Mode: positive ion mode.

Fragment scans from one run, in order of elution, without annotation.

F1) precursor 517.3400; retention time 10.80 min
strong (>30%): 86.1007 517.3416
medium (5-30%): 84.0496 87.1055 154.1634 183.1176 199.1861 201.1301 373.2563 403.2697 404.2751 441.3279 442.3305 473.3480 485.3176 486.3235
weak (<5%): 79.0554 95.0893 102.0600 124.0809 141.1056 170.1217 202.1320 229.1292 291.1792 338.2434 342.2097 455.3303

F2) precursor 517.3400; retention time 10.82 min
strong (>30%): 86.1008 517.3397
medium (5-30%): 84.0483 102.0595 154.1663 183.1208 199.1874 201.1301 209.1975 229.1246 298.1901 342.2134 403.2677 404.2745 441.3262 442.3251 455.3366 473.3535 485.3120 486.3173
weak (<5%): 119.0883 121.1023 138.0931 200.1873 227.1820 243.1412 373.2551 456.3367

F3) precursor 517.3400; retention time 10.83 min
strong (>30%): 86.1000 517.3413
medium (5-30%): 84.0486 85.0274 87.1011 93.0724 102.0598 154.1622 183.1195 199.1886 201.1279 209.1960 226.2228 227.1830 229.1264 296.2019 342.2109 356.2427 403.2720 441.3392 455.3404 473.3454 485.3144
weak (<5%): 83.0890 121.1088 291.1787 298.1914 404.2770

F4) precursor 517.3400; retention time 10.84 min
strong (>30%): 86.0999 517.3404
medium (5-30%): 84.0480 102.0590 130.0531 154.1621 183.1179 199.1865 200.1886 201.1310 209.1961 227.1827 229.1280 267.2500 338.2446 342.2069 441.3205 485.3107
weak (<5%): 93.0741 109.1031 132.1068 141.1070 310.2489 356.2464 403.2760 427.2969 455.3436 473.3525

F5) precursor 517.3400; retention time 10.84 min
strong (>30%): 86.1002 199.1860 201.1278 517.3400
medium (5-30%): 84.0485 102.0597 130.0544 154.1644 183.1142 209.1962 227.1819 229.1243 338.2393 342.2104 356.2515 403.2678 485.3133
weak (<5%): 83.0904 85.0306 155.1231 200.1828 202.1327 226.2262 267.2509 269.1925 310.2420 441.3227 486.3257

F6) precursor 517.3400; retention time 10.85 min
strong (>30%): 86.0998 199.1878
medium (5-30%): 84.0478 102.0588 130.0545 154.1635 170.1213 183.1193 201.1298 209.1952 226.2219 227.1799 229.1258 267.2485 342.2095 356.2515 441.3297 517.3410
weak (<5%): 87.1015 121.1035 132.1069 152.1148 155.1242 230.1308 338.2428 403.2711 455.3351 485.3095

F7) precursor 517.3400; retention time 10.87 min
strong (>30%): 86.1003 199.1864
medium (5-30%): 84.0486 102.0583 130.0547 154.1633 183.1184 201.1290 227.1818 229.1244 342.2112
weak (<5%): 87.1042 93.0736 97.1053 121.1076 132.1057 135.1228 152.1119 155.1250 156.1077 170.1234 200.1905 202.1293 209.1965 267.2497 338.2401 356.2474 517.3373

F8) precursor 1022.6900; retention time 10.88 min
strong (>30%): 86.1003 185.1698 201.1288 213.1657 227.1826 229.1241 328.1943 338.2395 352.2563 370.2669 427.2652 441.2812 451.3283 469.3378
medium (5-30%): 183.1173 199.1853 245.1933 281.2281 329.1978 342.2115 356.2501 360.2212 381.2569 395.2757 413.2859 564.4165 582.4254 671.4487

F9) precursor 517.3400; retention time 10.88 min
strong (>30%): 84.0481 86.1003 199.1868
medium (5-30%): 102.0582 130.0545 154.1640 183.1172 200.1886 201.1299 227.1826 229.1268
weak (<5%): 72.0844 87.1040 97.1050 121.1073 132.1050 135.1198 156.1082 170.1234 185.1707 197.1325 202.1318 209.1936 267.2479 295.2470 296.2066 342.2133 352.2567

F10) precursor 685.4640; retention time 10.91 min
strong (>30%): 86.1005 199.1869 201.1278 227.1815
medium (5-30%): 132.1049 154.1629 183.1164 185.1709 200.1894 213.1701 215.1086 228.1859 229.1226 267.2546 295.2409 328.1949
weak (<5%): 87.1031 141.1087 155.1219 156.1037 169.0998 187.1176 202.1267 245.1935 246.1915 329.1928 395.2747 396.2524

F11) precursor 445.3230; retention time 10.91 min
strong (>30%): 91.0595 93.0744 105.0734 107.0911 109.1052 117.0761 119.0894 128.0658 131.0912 133.1052 143.0904 145.1051 157.1062 159.1217 167.0900 169.1086 171.1217 181.1080 183.1207 194.1144 195.1231 197.1378 209.1385
medium (5-30%): 81.0740 95.0908 129.0754 141.0770 221.1408

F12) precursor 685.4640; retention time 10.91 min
strong (>30%): 86.1008 199.1879 201.1293 227.1829
medium (5-30%): 183.1204 185.1711 187.1139 200.1934 202.1326 215.1074 228.1850 229.1227 245.1922 267.2515 295.2497 328.1946 342.2136
weak (<5%): 154.1607 154.1705 155.1238 209.1770 230.1255 255.2119 296.2122 326.1848 343.2001 395.2677 441.2765

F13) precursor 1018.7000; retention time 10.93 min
strong (>30%): 86.1002 183.1178 197.1339 199.1858 227.1809 282.1886 296.2038 324.1991 324.2630 334.2441 352.2554 370.2708 395.2787 419.3402 437.3471 447.3311 465.3419 560.4242 578.4316 667.4564
medium (5-30%): 84.0500 201.1266 253.2359 306.2524 353.2598 448.3280 508.3556 554.3766

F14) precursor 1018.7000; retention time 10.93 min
strong (>30%): 86.1007 185.1734 199.1866 227.1845 334.2451 352.2556 395.2774 419.3355 447.3292 465.3427 560.4227 667.4543
medium (5-30%): 183.1166 201.1289 240.2397 282.1832 283.2097 296.1969 328.1971 335.2465 342.2045 370.2663 409.2852 437.3496 441.2852 532.4166 561.4058 578.4285

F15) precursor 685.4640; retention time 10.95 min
strong (>30%): 86.0999 199.1864 201.1280 227.1814
medium (5-30%): 154.1597 183.1212 185.1675 200.1861 202.1315 213.1635 215.1103 228.1857 229.1242 267.2511 295.2422 296.2015 328.1971 342.2087 441.2722
weak (<5%): 132.1066 141.1090 169.1040 245.1966 265.1567 283.1842 325.1864 329.2068 395.2696

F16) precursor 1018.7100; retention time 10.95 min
strong (>30%): 86.0991 183.1151 227.1856 255.1818 296.2083 306.2519 334.2457 352.2566 395.2712 419.3367 441.2746 447.3307 465.3419 554.3644
medium (5-30%): 185.1690 197.1356 199.1880 240.2349 282.1905 310.1828 328.1985 370.2635 380.2220 396.2678 437.3450 532.4250 560.4202 667.4462

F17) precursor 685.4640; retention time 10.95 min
strong (>30%): 86.1004 199.1850 201.1288 227.1813
medium (5-30%): 132.1015 154.1629 183.1179 185.1685 200.1898 202.1341 213.1682 215.1111 229.1231 245.1974 328.1942
weak (<5%): 141.1003 155.1705 187.1117 227.2246 253.2359 255.1752 281.2244 295.2538 296.2020 326.1902 328.2098 329.1880 342.2081

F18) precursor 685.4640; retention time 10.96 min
strong (>30%): 86.1007 199.1860 201.1296 227.1827 328.1915
medium (5-30%): 87.1028 154.1639 169.0928 183.1173 185.1723 200.1894 202.1381 213.1616 215.1054 229.1256 253.2368 267.2470 296.2021 342.2187
weak (<5%): 187.1102 228.1914 245.1909 255.1747 281.2303 282.1900 295.2473 314.2185 441.2784

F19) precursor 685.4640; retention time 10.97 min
strong (>30%): 86.1000 199.1865 201.1292 227.1823
medium (5-30%): 72.0829 87.1060 132.1049 154.1675 183.1155 184.1066 200.1870 213.1673 215.1082 228.1855 229.1257 245.1922 267.2478 281.2304 295.2302 295.2532 314.2203 328.1959 342.2085 395.2781 396.2692 441.2741
weak (<5%): 254.2359 329.1959

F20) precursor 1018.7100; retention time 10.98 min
strong (>30%): 86.1004 199.1845 282.1867 296.2033 334.2455 352.2576 395.2752 419.3349 447.3317 465.3424 532.4241 560.4221 667.4568
medium (5-30%): 183.1191 223.2133 227.1808 255.1808 306.2516 324.2597 328.1960 370.1979 423.2716 441.2844 448.3426 508.3726 578.4309 668.4507 677.5026

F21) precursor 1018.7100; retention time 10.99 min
strong (>30%): 86.0998 185.1691 199.1870 227.1830 296.2027 334.2488 352.2568 395.2750 419.3362 447.3324 448.3315 465.3374 560.4111 578.4315 667.4602
medium (5-30%): 84.0478 197.1358 223.2115 253.2343 283.1977 306.2507 326.2515 328.1963 335.2483 370.2665 437.3438 532.4252 554.3719

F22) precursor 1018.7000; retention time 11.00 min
strong (>30%): 86.1010 185.1692 199.1852 283.2064 296.2054 306.2503 324.1936 328.1964 334.2456 352.2586 395.2741 419.3403 447.3339 465.3450 560.4146 667.4567
medium (5-30%): 223.2085 227.1799 255.1755 342.2755 362.2197 420.3452 441.2845 448.3319 554.3518 561.4207 578.4259 659.4894

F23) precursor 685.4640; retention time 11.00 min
strong (>30%): 86.1002 199.1861 201.1298 227.1797
medium (5-30%): 72.0832 87.1039 154.1642 169.1022 183.1189 185.1669 200.1919 213.1667 215.1123 228.1864 229.1252 245.1910 267.2488 295.2427 296.2012 328.1931 342.2101
weak (<5%): 132.1071 187.1170 202.1378 308.2412 325.1959 360.2281 413.2870

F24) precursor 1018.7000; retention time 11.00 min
strong (>30%): 86.1003 185.1681 199.1867 227.1809 282.1856 296.2069 306.2515 328.1974 334.2445 342.2148 352.2544 370.2658 395.2758 419.3364 441.2831 447.3294 465.3457 554.3637 560.4205 667.4617
medium (5-30%): 130.0520 183.1199 228.1820 269.1880 324.2061 420.3336 508.3513 532.4207

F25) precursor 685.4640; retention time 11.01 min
strong (>30%): 86.0999 199.1855 201.1289 227.1825
medium (5-30%): 154.1649 183.1192 185.1707 187.1110 200.1888 213.1685 215.1091 228.1845 229.1258 245.1922 267.2523 282.1896 296.2100 328.1954 329.2012 342.2092 395.2715
weak (<5%): 72.0866 87.1042 155.1263 184.1194 186.1727 253.2334 441.2663

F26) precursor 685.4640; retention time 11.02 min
strong (>30%): 86.0998 199.1866 201.1285 227.1807
medium (5-30%): 183.1188 185.1709 200.1885 215.1127 229.1244 267.2531 296.2020 326.2538 328.1944 342.2073 441.2861
weak (<5%): 72.0809 154.1646 169.1008 199.8518 202.1339 231.1353 245.1882 282.1927 298.1845 314.2170 329.2048 395.2724 413.2777

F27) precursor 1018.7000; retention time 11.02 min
strong (>30%): 86.0991 185.1711 296.2019 334.2461 352.2574 395.2751 419.3331 447.3370 465.3452 560.4185 667.4475
medium (5-30%): 183.1187 199.1873 201.1302 227.1840 255.1765 282.1894 306.2498 328.1945 342.2102 370.2643 396.2660 420.3397 441.2764 448.3399 532.4218 578.4309 774.5178

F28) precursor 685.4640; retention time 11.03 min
strong (>30%): 86.1006 199.1871 201.1289 227.1811
medium (5-30%): 183.1158 185.1721 200.1921 202.1324 213.1627 215.1016 228.1880 229.1266 245.1896 253.2346 267.2511 295.2429 328.1906 441.2820
weak (<5%): 72.0845 87.1038 140.1497 154.1652 155.1237 186.1712 296.2053 342.2150 395.2820 509.3428

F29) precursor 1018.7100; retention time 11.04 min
strong (>30%): 86.1003 185.1717 199.1864 296.2062 334.2481 352.2517 395.2749 419.3363 447.3311 465.3385 560.4131 667.4548
medium (5-30%): 72.0819 213.1641 240.2383 279.1768 282.1878 283.2101 306.2437 311.2005 328.1976 342.2062 370.2652 420.3409 437.3436 441.2757 448.3292 578.4343

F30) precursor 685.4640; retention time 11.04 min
strong (>30%): 86.1003 199.1866 201.1292 227.1825
medium (5-30%): 183.1175 185.1709 200.1900 213.1628 215.1090 229.1266 267.2478 295.2403 296.2005 328.1971 329.1940 342.2126 395.2700 441.2828
weak (<5%): 72.0814 87.1052 132.1062 154.1637 155.1245 212.0873 245.1970 253.2349 281.2275 526.3841

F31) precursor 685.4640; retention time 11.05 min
strong (>30%): 86.0996 199.1855 201.1301 227.1841
medium (5-30%): 87.0989 183.1144 185.1704 200.1889 215.1078 228.1873 229.1251 245.1841 267.2518 328.1961 342.2106 441.2824
weak (<5%): 132.1043 154.1614 155.1232 166.0901 187.1156 202.1352 213.1594 213.1785 245.2072 268.2491 296.2085 308.2317

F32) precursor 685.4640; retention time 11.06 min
strong (>30%): 86.0999 199.1858 201.1295 227.1808
medium (5-30%): 87.1026 154.1639 169.0990 183.1192 185.1689 200.1882 213.1694 215.1125 229.1249 245.1902 253.2324 267.2502 295.2445 328.1980 342.2102 441.2870
weak (<5%): 72.0860 202.1340 241.1610 281.2261 282.1832 296.2057 329.2013 396.2701

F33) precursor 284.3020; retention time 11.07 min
strong (>30%): 88.0800 116.1112
medium (5-30%): 67.0597 70.0657 71.0558 74.0633 79.0545 95.1009 102.0978 103.0946 111.0836 124.0936 129.0752 135.1239 144.1412 179.0879 183.1236 208.9859 243.1332 255.1299 267.1171 284.3003
weak (<5%): 69.0753 75.0637 95.0899 97.1058 117.1149 247.0200

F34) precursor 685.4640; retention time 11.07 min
strong (>30%): 86.1008 199.1863 201.1295 227.1809
medium (5-30%): 154.1632 183.1192 185.1700 200.1922 202.1353 213.1687 215.1119 228.1873 229.1238 245.1942 267.2480 281.2334 296.2074 328.1925 342.2120 343.2209 441.2785
weak (<5%): 72.0848 87.1037 155.1228 187.1138 253.2435 283.1753 325.1794

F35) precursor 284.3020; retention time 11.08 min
strong (>30%): 88.0801 102.0961 284.3052
medium (5-30%): 67.0588 70.0722 74.0665 82.0683 83.0507 83.0909 85.0675 90.0831 93.0751 95.0882 97.0711 97.1069 100.0802 103.0989 111.0839 116.1102 116.8871 117.0728 117.1142 144.1459 152.1425 172.1709 248.9949
weak (<5%): 71.0904 140.9757

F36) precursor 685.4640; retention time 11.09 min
strong (>30%): 86.0994 199.1856 201.1292 227.1813
medium (5-30%): 72.0850 155.1203 183.1201 185.1727 200.1870 202.1300 213.1640 215.1063 228.1847 229.1252 267.2502 296.2018 328.1931 342.2080
weak (<5%): 154.1619 169.1006 245.1929 253.2335 281.2304 282.1870 295.2415 329.1976 396.2781 441.2809

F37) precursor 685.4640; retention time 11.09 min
strong (>30%): 86.1001 199.1869 201.1295 227.1809
medium (5-30%): 154.1657 183.1198 185.1727 200.1862 213.1629 215.1038 228.1865 229.1190 245.1890 267.2520 328.1959 441.2838
weak (<5%): 132.1066 202.1358 229.1313 253.2357 296.2037 297.1881 329.1984 342.2134 343.2154 395.2694 396.2798 442.3007

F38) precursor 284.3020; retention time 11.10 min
strong (>30%): 88.0804 102.0961 284.3021
medium (5-30%): 67.0565 71.0527 74.0639 82.0659 83.0537 85.0708 100.0784 111.0947 130.1249 141.0673 159.1636 171.0863 200.2117
weak (<5%): 70.0665 70.0728 71.0780 84.0857 97.1109 106.0881 109.0973 146.8192 156.9710 177.1728 186.1859 240.2678

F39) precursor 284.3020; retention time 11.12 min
strong (>30%): 88.0777 102.0944 284.3022
medium (5-30%): 69.0781 71.0596 74.0668 79.0630 81.0699 83.0886 89.0827 91.0478 93.0758 95.0923 100.0801 103.1014 111.0910 113.1027 116.0702 118.0942 130.1212 144.1401 159.1352 163.1555 184.1426 186.1920 194.1177 228.2322 270.1082

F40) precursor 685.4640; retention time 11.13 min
strong (>30%): 86.1003 199.1878 201.1286 227.1840 229.1240 328.1918
medium (5-30%): 72.0846 87.1033 154.1638 183.1163 185.1692 187.1108 200.1940 213.1661 215.1115 228.1885 245.1933 267.2464 281.2313 295.2428 342.2104 396.2769
weak (<5%): 246.1912 253.2461 296.2166 325.1784 395.2765 441.2677

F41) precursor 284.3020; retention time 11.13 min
strong (>30%): 88.0785 284.3004
medium (5-30%): 55.0562 74.0646 77.0419 79.0601 83.0507 83.0924 85.1004 89.0778 93.0763 97.0692 97.9894 102.0968 141.0758 147.0029 153.0619 156.9703 163.0638 163.0817 178.9763 215.1877 222.1497 244.1843 270.2823
weak (<5%): 72.0852 116.1179 136.1246

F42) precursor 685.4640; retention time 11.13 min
strong (>30%): 86.1002 199.1868 201.1307 227.1832
medium (5-30%): 132.1075 155.1248 183.1182 185.1724 187.1107 213.1638 215.1062 228.1899 229.1258 245.1923 267.2498 296.1947 328.1980 329.2054 441.2838
weak (<5%): 72.0822 154.1645 186.1818 202.1285 281.2265 295.2525 342.2121 413.2792 442.2842

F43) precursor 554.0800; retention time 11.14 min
strong (>30%): 480.0409 482.0397 522.0530 524.0498
medium (5-30%): 340.9054 368.0372 380.9218 468.0364 481.0422 483.0384 484.0373 523.0554 525.0527
weak (<5%): 244.9896 326.9128 328.9094 342.9023 381.9260 382.9188 383.9466 384.9177 393.9279 409.9600 435.9713 470.0295 486.0397 500.0454 554.0791

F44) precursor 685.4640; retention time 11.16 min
strong (>30%): 86.0993 199.1866 201.1284 227.1810
medium (5-30%): 154.1623 183.1196 185.1701 187.1154 200.1911 202.1314 213.1662 215.1104 228.1886 229.1262 267.2506 268.2495 295.2437 296.2015 328.1945 342.1997 413.2663 441.2889
weak (<5%): 132.1074 156.1080 230.1214 245.1921 329.1903 526.3657

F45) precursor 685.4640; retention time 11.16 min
strong (>30%): 86.0999 199.1864 201.1298 227.1812
medium (5-30%): 72.0848 154.1644 183.1200 185.1705 200.1888 202.1326 213.1710 215.1118 228.1854 229.1265 267.2554 282.1893 295.2457 296.1983 328.1930 396.2726 441.2841
weak (<5%): 155.1223 169.1008 184.1174 187.1003 253.2381 324.2036 326.2562

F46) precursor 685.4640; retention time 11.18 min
strong (>30%): 86.0999 199.1867 201.1296 227.1820
medium (5-30%): 154.1646 183.1155 185.1704 200.1886 213.1684 229.1233 267.2514 295.2498 296.2054 328.1955 342.2116
weak (<5%): 141.1041 187.1133 197.0941 202.1335 215.1110 245.1892 253.2327 268.2456 295.2291 297.1909 297.2908 333.2044 396.2569

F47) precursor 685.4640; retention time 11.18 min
strong (>30%): 86.1001 199.1868 201.1288 227.1815
medium (5-30%): 154.1631 183.1183 185.1675 186.1726 200.1857 202.1338 215.1114 228.1810 229.1240 245.1960 267.2552 297.1882 328.1993 342.2075 396.2590 442.2792
weak (<5%): 169.1037 230.1263 251.1809 253.2335 281.2310 296.2055 329.1990 476.1207

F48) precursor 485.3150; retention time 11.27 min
strong (>30%): 485.3120
medium (5-30%): 91.0531 105.0675 107.0750 111.0841 138.0432 146.0734 155.1034 167.0897 169.1110 169.1290 175.1219 177.1629 204.1336 230.1184 303.9966 313.1668 339.0750 342.9728 360.2624 371.2534 391.2066 402.1219 408.7029 423.3026 424.3260 442.3326 443.1491

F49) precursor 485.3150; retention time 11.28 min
strong (>30%): 117.0753 485.3201
medium (5-30%): 67.0577 93.0752 105.0350 109.1083 115.0566 129.0745 133.1076 138.0435 153.0961 159.1281 180.0980 181.0998 191.0787 214.1417 217.1965 220.0819 236.1769 252.0777 263.3095 267.1410 271.0190 291.1780 306.1119 371.2438 408.1025 444.1547

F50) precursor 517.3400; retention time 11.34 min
strong (>30%): 84.0483 86.1002 199.1870 517.3410
medium (5-30%): 72.0843 102.0593 154.1644 183.1194 185.1706 201.1292 227.1822 229.1248 240.2414 328.1937 370.2657 403.2721 441.3181 485.3151
weak (<5%): 109.1037 130.0526 132.1082 135.1228 156.1074 215.1103 267.2495 296.2076 352.2623 473.3664

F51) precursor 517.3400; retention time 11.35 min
strong (>30%): 86.1003 517.3410
medium (5-30%): 84.0484 102.0585 130.0531 154.1648 183.1189 185.1703 199.1868 201.1293 227.1811 229.1237 240.2391 328.1925 403.2694 441.3262 473.3513 485.3144
weak (<5%): 72.0846 87.1032 121.1062 202.1346 213.1669 324.2616 352.2564 370.2632 486.3144 499.3301
